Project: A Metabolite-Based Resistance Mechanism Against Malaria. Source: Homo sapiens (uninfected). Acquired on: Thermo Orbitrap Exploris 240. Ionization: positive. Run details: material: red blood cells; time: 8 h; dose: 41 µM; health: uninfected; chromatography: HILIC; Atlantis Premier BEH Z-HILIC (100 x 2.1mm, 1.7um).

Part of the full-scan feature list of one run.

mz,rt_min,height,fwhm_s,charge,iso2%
132.097,5.49,1.1e5,18,-,-
144.077,5.49,9.0e4,9,-,-
144.124,5.49,8.4e4,14,-,-
116.082,5.51,8.7e4,13,-,-
74.096,5.54,6.6e5,6,-,-
92.110,5.54,6.6e5,10,-,-
173.128,5.54,7.6e4,17,-,-
133.099,5.56,2.0e5,7,-,-
259.176,5.56,7.4e4,14,-,-
130.086,5.57,4.0e5,20,-,-
132.099,5.57,3.9e5,15,-,-
747.270,5.57,3.7e5,21,-,-
168.069,5.57,1.3e5,72,-,-
341.098,5.57,8.5e4,18,-,-
132.097,5.59,1.9e5,7,-,-
319.116,5.59,1.6e5,18,-,-
219.170,5.59,7.5e4,17,-,-
144.074,5.59,7.1e4,12,-,-
447.202,5.59,6.7e4,12,-,-
138.116,5.60,2.8e5,16,-,-
69.070,5.60,1.8e5,18,-,-
144.113,5.60,1.4e5,12,-,-
190.143,5.60,9.9e4,11,-,-
260.053,5.60,9.7e4,14,-,-
84.080,5.60,8.3e4,12,-,-
145.099,5.62,4.6e5,10,-,-
319.222,5.62,1.4e5,15,-,-
175.086,5.62,1.2e5,15,-,-
408.206,5.63,3.3e5,14,-,-
309.178,5.63,1.9e5,11,-,-
748.273,5.63,1.5e5,22,-,-
144.078,5.63,1.4e5,10,-,-
234.027,5.63,1.3e5,22,-,-
144.091,5.65,1.3e5,6,-,-
317.089,5.65,8.8e4,15,-,-
244.079,5.65,7.6e4,15,-,-
84.080,5.66,9.1e4,9,-,-
314.057,5.66,8.3e4,15,-,-
357.072,5.66,7.6e4,18,-,-
166.084,5.68,4.5e5,19,-,-
139.122,5.68,1.2e5,30,-,-
325.152,5.68,1.1e5,13,-,-
274.122,5.69,1.5e5,21,-,-
122.071,5.69,1.2e5,26,-,-
204.086,5.69,8.6e4,20,-,-
409.209,5.69,6.8e4,15,-,-
186.112,5.71,4.2e5,5,-,-
83.060,5.71,2.3e5,57,-,-
130.159,5.71,2.1e5,26,-,-
759.270,5.71,1.2e5,18,1,-
111.091,5.72,4.2e5,36,-,-
188.070,5.72,2.4e5,4,-,-
144.125,5.72,1.4e5,6,-,-
309.118,5.72,8.0e4,14,-,-
144.108,5.74,2.4e5,5,-,-
144.106,5.76,5.8e5,4,-,-
176.133,5.76,6.7e4,14,-,-
329.207,5.77,3.5e5,11,1,-
178.086,5.79,1.1e5,10,-,-
194.117,5.80,2.9e5,12,-,-
118.083,5.82,3.0e5,3,-,-
119.083,5.82,1.5e5,4,-,-
104.107,5.82,1.4e5,12,-,-
76.076,5.82,7.7e4,18,-,-
195.122,5.83,3.7e5,18,-,-
139.123,5.83,1.3e5,6,-,-
261.181,5.85,4.5e5,13,1,-
176.125,5.85,2.2e5,4,-,-
190.089,5.86,7.1e4,12,-,-
118.083,5.89,4.4e5,8,-,-
104.107,5.91,1.6e5,39,-,-
188.128,5.92,5.4e5,5,-,-
145.105,5.92,4.9e5,7,-,-
226.143,5.92,1.3e5,12,-,-
177.142,5.94,1.9e5,18,-,-
140.068,5.96,2.9e5,18,-,-
508.002,5.96,1.0e5,47,-,-
111.091,6.00,6.6e5,18,-,-
118.120,6.03,8.8e4,10,-,-
257.147,6.05,3.5e5,12,1,-
119.083,6.06,4.9e5,18,-,-
273.121,6.06,2.4e5,14,-,-
296.083,6.06,7.3e4,11,-,-
346.233,6.08,2.6e5,13,1,-
118.090,6.09,4.0e5,6,-,-
118.104,6.09,1.6e5,13,-,-
118.094,6.09,1.1e5,11,-,-
184.090,6.11,2.5e5,13,-,-
358.233,6.11,2.4e5,11,-,-
305.207,6.12,2.5e5,10,1,-
188.122,6.12,1.2e5,7,-,-
177.131,6.14,5.6e5,6,-,-
190.107,6.16,7.6e4,12,-,-
177.134,6.17,3.5e5,9,1,-
88.075,6.17,2.2e5,4,-,-
194.117,6.19,3.8e5,21,-,-
190.143,6.19,3.2e5,6,-,-
193.020,6.19,2.8e5,11,-,-
180.008,6.20,2.5e5,5,-,-
188.122,6.22,2.3e5,10,-,-
162.076,6.22,1.0e5,12,-,-
190.143,6.23,4.2e5,6,1,-
192.123,6.23,3.9e5,56,-,-
176.122,6.23,1.0e5,9,-,-
241.146,6.23,8.7e4,17,-,-
70.065,6.23,6.6e4,7,-,-
88.075,6.25,2.2e5,4,-,-
208.100,6.25,1.4e5,11,-,-
60.055,6.25,1.3e5,10,-,-
109.063,6.25,8.6e4,9,-,-
146.165,6.26,5.7e5,11,1,-
170.117,6.26,3.6e5,14,-,-
133.032,6.26,3.0e5,11,-,-
72.081,6.26,1.7e5,13,-,-
104.053,6.26,1.6e5,12,-,-
176.133,6.26,1.4e5,10,-,-
176.124,6.26,1.4e5,9,-,-
138.048,6.26,1.3e5,12,-,-
166.086,6.26,1.2e5,70,1,-
155.069,6.26,1.1e5,10,-,-
241.147,6.26,1.0e5,24,-,-
158.068,6.26,1.0e5,11,-,-
254.175,6.26,7.3e4,9,-,-
278.116,6.28,1.8e5,11,1,-
494.811,6.28,1.3e5,7,-,-
212.106,6.28,7.4e4,19,-,-
119.089,6.29,3.6e5,6,-,-
276.155,6.29,2.1e5,22,-,-
83.060,6.29,1.9e5,4,-,-
203.223,6.29,1.1e5,12,-,-
218.094,6.29,7.9e4,11,-,-
258.127,6.29,7.6e4,12,-,-
150.112,6.31,4.0e5,13,1,-
195.122,6.31,3.6e5,24,-,-
202.143,6.31,1.7e5,17,1,-
177.125,6.31,7.6e4,10,-,-
241.162,6.31,7.3e4,17,-,-
146.113,6.33,1.8e5,5,-,-
147.114,6.33,9.3e4,5,-,-
145.133,6.33,7.2e4,19,-,-
171.149,6.34,2.5e5,85,-,-
174.112,6.34,2.1e5,12,1,-
97.076,6.34,1.1e5,106,-,-
146.125,6.34,7.0e4,11,-,-
146.113,6.37,3.7e5,5,-,-
115.123,6.37,1.6e5,17,-,-
139.123,6.39,2.4e5,25,-,-
194.117,6.40,4.6e5,9,-,-
186.112,6.40,1.8e5,5,-,-
100.112,6.40,1.7e5,79,-,-
87.044,6.40,8.8e4,13,-,-
130.159,6.42,3.2e5,44,-,-
167.154,6.42,9.8e4,33,-,-
251.069,6.43,4.8e5,15,-,-
90.091,6.43,1.3e5,93,-,-
146.122,6.45,2.3e5,5,-,-
184.985,6.46,3.6e5,12,-,-
238.144,6.46,6.6e4,21,-,-
214.143,6.50,1.6e5,20,1,-
194.117,6.53,4.9e5,22,-,-
146.120,6.53,4.8e5,4,-,-
195.123,6.53,3.5e5,67,-,-
184.985,6.54,3.7e5,19,-,-
130.159,6.54,3.1e5,7,-,-
139.123,6.54,2.5e5,9,-,-
193.154,6.54,6.7e4,14,-,-
241.161,6.57,1.2e5,39,-,-
115.086,6.60,8.8e4,22,-,-
83.060,6.62,2.1e5,18,-,-
232.110,6.63,3.6e5,10,-,-
158.117,6.65,1.3e5,11,-,-
234.107,6.65,1.2e5,11,1,-
104.107,6.65,1.0e5,64,-,-
130.159,6.66,3.0e5,36,-,-
241.147,6.66,1.0e5,21,-,-
242.151,6.70,1.3e5,74,-,-
241.162,6.70,1.1e5,54,-,-
293.149,6.71,8.1e4,7,-,-
168.113,6.73,8.2e4,11,-,-
341.012,6.73,7.4e4,7,-,-
278.117,6.74,4.3e5,9,1,6
168.069,6.74,2.2e5,38,-,-
174.014,6.74,8.9e4,8,-,-
316.072,6.74,7.7e4,7,-,-
212.106,6.76,1.2e5,17,-,-
189.987,6.76,9.7e4,8,-,-
310.062,6.76,8.6e4,13,-,-
76.094,6.79,3.3e5,5,-,-
217.154,6.79,9.6e4,9,-,-
243.158,6.80,7.2e4,58,-,-
276.155,6.83,3.2e5,15,1,-
148.097,6.83,1.1e5,12,-,-
160.093,6.85,1.1e5,5,-,-
160.092,6.85,1.0e5,6,-,-
182.117,6.87,1.9e5,10,1,-
220.011,6.87,7.4e4,10,-,-
146.165,6.88,4.5e5,20,-,-
588.211,6.88,9.7e4,16,1,-
203.223,6.90,2.3e5,15,1,-
185.983,6.90,2.0e5,78,-,-
122.099,6.90,1.4e5,8,-,-
200.121,6.90,1.3e5,12,-,-
219.145,6.90,9.4e4,11,-,-
261.038,6.90,6.8e4,10,-,-
167.013,6.90,6.7e4,69,-,-
244.111,6.91,5.0e5,13,1,5
116.070,6.91,4.3e5,5,-,-
104.070,6.91,2.2e5,13,-,-
119.083,6.91,7.3e4,6,-,-
230.113,6.93,2.3e5,12,-,-
160.100,6.93,1.9e5,10,1,-
160.090,6.93,7.2e4,12,-,-
708.510,6.94,8.2e4,26,-,-
88.076,6.96,4.8e5,29,-,-
203.131,6.96,1.1e5,5,-,-
374.301,6.96,1.1e5,56,-,-
161.094,6.96,9.7e4,12,-,-
132.102,6.97,6.3e5,6,-,-
204.134,6.97,5.3e5,12,1,-
121.087,6.97,5.1e5,4,-,-
184.985,6.97,3.8e5,11,-,-
70.065,6.97,2.5e5,4,-,-
218.150,6.99,4.9e5,12,1,-
172.133,6.99,3.3e5,10,1,-
194.138,6.99,2.7e5,17,1,-
160.093,6.99,2.0e5,5,-,-
184.133,6.99,1.7e5,11,-,-
225.121,6.99,1.5e5,7,-,-
241.148,6.99,1.4e5,9,-,-
106.086,6.99,1.3e5,21,-,-
362.228,6.99,1.2e5,5,-,-
241.095,6.99,8.4e4,5,-,-
160.102,6.99,7.3e4,13,-,-
185.128,7.00,1.7e5,6,-,-
100.076,7.02,1.0e5,7,-,-
174.107,7.02,7.1e4,7,-,-
494.811,7.03,4.2e5,4,-,-
470.811,7.03,2.1e5,4,-,-
120.084,7.03,1.4e5,4,-,-
204.136,7.03,1.3e5,5,-,-
375.321,7.03,1.2e5,37,-,-
221.092,7.03,1.0e5,12,-,-
511.837,7.03,8.9e4,4,-,-
492.815,7.03,8.2e4,4,-,-
535.837,7.03,8.0e4,3,-,-
393.338,7.03,7.2e4,5,-,-
202.143,7.05,9.1e4,12,-,-
188.128,7.06,5.4e5,18,-,-
175.144,7.06,4.6e5,12,1,-
203.223,7.06,1.9e5,4,1,-
174.107,7.06,1.4e5,9,-,-
212.068,7.08,7.9e4,7,-,-
196.094,7.10,1.1e5,9,-,-
114.066,7.11,2.4e5,40,-,-
237.087,7.11,1.4e5,12,-,-
74.078,7.13,5.4e5,9,-,-
146.081,7.13,4.6e5,9,1,-
158.092,7.13,2.0e5,7,-,-
176.008,7.13,6.7e4,7,-,-
184.985,7.14,4.0e5,6,-,-
120.084,7.14,3.5e5,9,-,-
116.073,7.14,2.9e5,6,-,-
278.117,7.14,2.0e5,10,-,-
118.075,7.14,1.8e5,9,-,-
117.067,7.14,1.2e5,10,-,-
121.090,7.14,8.3e4,6,-,-
283.132,7.14,7.7e4,7,-,-
260.993,7.14,6.7e4,11,-,-
132.102,7.16,6.1e5,27,-,-
203.223,7.16,2.1e5,7,-,-
170.970,7.16,1.2e5,10,-,-
160.034,7.16,1.0e5,8,-,-
186.944,7.16,7.4e4,8,-,-
241.148,7.16,7.3e4,11,-,-
174.108,7.16,7.0e4,5,-,-
601.318,7.17,1.1e5,6,1,-
228.159,7.17,8.8e4,10,-,-
79.021,7.20,1.7e5,43,-,-
116.074,7.20,1.2e5,7,-,-
375.321,7.22,9.2e4,16,-,-
113.107,7.23,4.2e5,11,-,-
115.123,7.23,3.4e5,27,-,-
139.123,7.23,3.1e5,42,-,-
83.060,7.23,2.0e5,48,-,-
194.117,7.25,4.9e5,43,-,-
184.094,7.25,2.0e5,5,-,-
170.117,7.26,6.3e5,7,1,-
162.108,7.26,1.7e5,4,-,-
84.911,7.28,2.5e5,3,-,-
190.143,7.28,1.1e5,6,-,-
102.091,7.28,1.0e5,5,-,-
184.985,7.30,3.9e5,9,-,-
70.065,7.30,2.0e5,9,-,-
86.908,7.31,4.0e5,3,-,-
284.206,7.31,1.3e5,72,1,-
143.154,7.31,1.1e5,30,1,-
184.094,7.33,3.8e5,8,1,-
130.159,7.33,3.4e5,15,-,-
139.123,7.33,3.4e5,8,-,-
184.181,7.33,1.9e5,33,-,-
240.180,7.33,1.5e5,19,1,-
162.106,7.33,8.7e4,16,-,-
217.104,7.33,8.6e4,30,-,-
162.117,7.34,3.7e5,8,1,6
162.108,7.34,3.4e5,10,-,-
162.109,7.34,3.1e5,6,-,-
162.119,7.34,9.4e4,7,-,-
393.338,7.34,8.3e4,6,-,-
64.016,7.36,2.2e5,34,-,-
494.811,7.36,1.6e5,7,-,-
156.149,7.36,6.6e4,20,-,-
131.118,7.37,1.5e5,57,-,-
114.091,7.37,1.2e5,42,-,-
214.143,7.37,9.6e4,9,-,-
165.058,7.37,9.5e4,8,-,-
113.107,7.39,4.1e5,10,-,-
60.044,7.39,1.0e5,137,-,-
241.162,7.39,8.2e4,25,-,-
144.138,7.39,7.7e4,35,-,-
143.081,7.39,6.5e4,6,-,-
184.985,7.40,4.0e5,9,1,-
215.139,7.40,3.2e5,6,1,-
102.128,7.40,1.9e5,29,-,-
117.138,7.40,1.0e5,65,-,-
157.133,7.40,7.1e4,49,-,-
145.170,7.40,6.8e4,25,-,-
72.081,7.42,2.8e5,3,-,-
182.165,7.42,1.3e5,34,-,-
86.096,7.42,1.2e5,18,-,-
189.123,7.42,1.2e5,10,-,-
112.095,7.42,1.1e5,78,-,-
305.148,7.43,3.1e5,4,-,-
139.123,7.43,3.0e5,8,1,-
307.143,7.43,1.1e5,4,-,-
125.938,7.45,1.6e5,9,-,-
246.016,7.46,4.4e5,6,1,40
103.039,7.46,3.7e5,4,-,-
72.081,7.46,2.8e5,9,-,-
368.219,7.46,1.4e5,11,1,-
79.990,7.46,1.3e5,4,-,-
189.052,7.46,1.1e5,11,-,-
203.223,7.48,6.4e5,7,1,-
233.078,7.48,4.4e5,9,1,9
202.143,7.48,3.1e5,9,-,-
140.994,7.48,2.2e5,3,-,-
230.151,7.48,1.8e5,5,-,-
246.108,7.48,1.8e5,7,-,-
289.141,7.48,9.1e4,13,-,-
315.156,7.48,7.2e4,7,-,-
210.196,7.48,6.6e4,37,-,-
163.109,7.50,4.6e5,5,1,-
102.091,7.50,3.3e5,5,-,-
323.217,7.50,1.6e5,4,-,-
277.104,7.51,5.1e5,12,-,-
321.130,7.51,1.9e5,13,-,-
85.028,7.51,1.4e5,5,-,-
284.029,7.51,1.3e5,5,-,-
163.119,7.51,9.7e4,5,-,-
459.308,7.51,8.6e4,28,-,-
347.183,7.51,8.4e4,29,-,-
188.101,7.53,3.6e5,5,-,-
190.143,7.53,2.8e5,6,1,-
156.042,7.53,1.1e5,14,-,-
132.102,7.56,5.3e5,12,-,-
165.054,7.56,1.2e5,9,-,-
425.915,7.56,1.1e5,13,-,-
257.993,7.57,4.4e5,12,1,-
75.100,7.57,1.4e5,10,-,-
60.304,7.59,9.0e4,5,-,-
302.987,7.59,8.3e4,6,-,-
206.880,7.63,1.5e5,5,-,-
114.893,7.63,6.8e4,17,-,-
300.084,7.65,3.6e5,4,-,-
112.896,7.65,2.2e5,17,-,-
338.040,7.65,1.9e5,4,-,-
264.013,7.65,1.4e5,12,-,-
278.967,7.65,6.7e4,4,-,-
176.128,7.67,2.3e5,3,-,-
509.876,7.67,9.9e4,10,-,-
528.755,7.67,7.9e4,22,-,-
341.954,7.67,7.7e4,12,-,-
444.793,7.67,6.7e4,26,-,-
532.702,7.67,6.5e4,18,-,-
230.079,7.68,5.3e5,5,1,6
274.873,7.68,4.4e5,31,-,-
290.834,7.68,1.6e5,14,-,-
526.756,7.68,1.5e5,29,-,-
360.832,7.68,8.6e4,15,-,-
694.679,7.68,7.7e4,20,-,-
489.318,7.68,6.9e4,21,-,-
378.804,7.70,4.2e5,11,-,-
122.927,7.70,3.6e5,7,-,-
182.057,7.70,2.6e5,6,-,-
144.102,7.70,2.0e5,5,-,-
358.834,7.70,1.9e5,26,-,-
837.593,7.70,1.9e5,12,1,42
206.892,7.70,1.8e5,10,-,-
270.855,7.70,1.0e5,22,-,-
458.752,7.70,7.1e4,9,-,-
374.823,7.70,6.8e4,7,-,-
